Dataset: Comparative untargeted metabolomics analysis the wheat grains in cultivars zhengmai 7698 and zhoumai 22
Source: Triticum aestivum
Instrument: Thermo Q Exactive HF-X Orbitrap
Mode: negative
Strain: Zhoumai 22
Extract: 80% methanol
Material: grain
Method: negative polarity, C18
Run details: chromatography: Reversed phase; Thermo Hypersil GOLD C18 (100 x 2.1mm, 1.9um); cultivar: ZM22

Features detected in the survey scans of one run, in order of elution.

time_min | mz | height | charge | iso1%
9.21 | 1347.9063 | 5.1e6 | 1 | 84
9.21 | 115.9195 | 4.7e6 | - | -
9.21 | 239.0595 | 4.7e6 | - | -
9.21 | 572.2969 | 3.2e6 | - | -
9.21 | 630.3084 | 2.7e6 | 1 | 33
9.21 | 157.0109 | 2.1e6 | - | -
9.21 | 299.0263 | 2.0e6 | - | -
9.21 | 224.0271 | 1.9e6 | - | -
9.21 | 225.0073 | 1.8e6 | - | -
9.21 | 762.2759 | 1.4e6 | - | -
9.22 | 564.3833 | 6.8e6 | 1 | 31
9.22 | 1114.6215 | 3.7e6 | 1 | 43
9.22 | 1423.5996 | 2.9e6 | 1 | 72
9.22 | 418.2579 | 2.3e6 | - | -
9.22 | 504.5287 | 1.6e6 | - | -
9.22 | 654.6038 | 1.6e6 | 1 | 43
9.22 | 343.1889 | 1.5e6 | - | -
9.22 | 415.2258 | 1.4e6 | - | -
9.22 | 473.2905 | 1.4e6 | - | -
9.23 | 816.6213 | 7.1e6 | 1 | 56
9.23 | 363.2543 | 2.2e6 | - | -
9.23 | 397.1352 | 1.8e6 | - | -
9.24 | 679.3914 | 9.8e6 | 1 | 36
9.24 | 663.2771 | 6.0e6 | 1 | 28
9.24 | 130.9430 | 3.4e6 | - | -
9.24 | 767.4877 | 1.6e6 | - | -
9.24 | 793.3855 | 1.5e6 | 1 | 50
9.24 | 471.2754 | 1.3e6 | - | -
9.25 | 904.2685 | 8.8e6 | 1 | 40
9.25 | 455.3169 | 1.8e6 | 1 | 36
9.25 | 395.2203 | 1.6e6 | - | -
9.25 | 731.2642 | 1.4e6 | - | -
9.26 | 972.2554 | 6.0e6 | 1 | 39
9.27 | 1040.2431 | 4.8e6 | 1 | 39
9.27 | 1108.2297 | 3.4e6 | 1 | 46
9.27 | 469.3324 | 2.8e6 | 1 | 37
9.27 | 1176.2172 | 2.1e6 | 1 | 35
9.27 | 951.5266 | 1.4e6 | 1 | 85
9.27 | 1244.2027 | 1.3e6 | 1 | 39
9.28 | 339.2328 | 9.7e6 | 1 | 26
